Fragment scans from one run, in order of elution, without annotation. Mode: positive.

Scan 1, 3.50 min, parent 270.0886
++++, above 50% of base peak at m/z 255.0651	270.0887.
+++, 20-50% at m/z 227.0704.
+, below 5% at m/z 68.0707	84.9600.

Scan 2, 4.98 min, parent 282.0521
++++, above 50% of base peak at m/z 282.0525.
++, 5-20% at m/z 109.1019	270.0499.

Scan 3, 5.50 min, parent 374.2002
++++, above 50% of base peak at m/z 351.1847.
+++, 20-50% at m/z 333.1753.
++, 5-20% at m/z 369.1946.
+, below 5% at m/z 50.4748	70.4864	102.5928	139.4877	174.4974.

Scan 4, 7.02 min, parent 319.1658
++++, above 50% of base peak at m/z 319.1670.
++, 5-20% at m/z 81.0707	95.0863	175.8964	295.9048.
+, below 5% at m/z 81.0500	235.1654.

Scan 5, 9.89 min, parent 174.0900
++++, above 50% of base peak at m/z 174.0902.
+++, 20-50% at m/z 133.0637.
++, 5-20% at m/z 92.0373	111.0559.

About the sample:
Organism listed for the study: Homo sapiens
Acquired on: Q Exactive
Extract: methanol-water (1:1)
Method: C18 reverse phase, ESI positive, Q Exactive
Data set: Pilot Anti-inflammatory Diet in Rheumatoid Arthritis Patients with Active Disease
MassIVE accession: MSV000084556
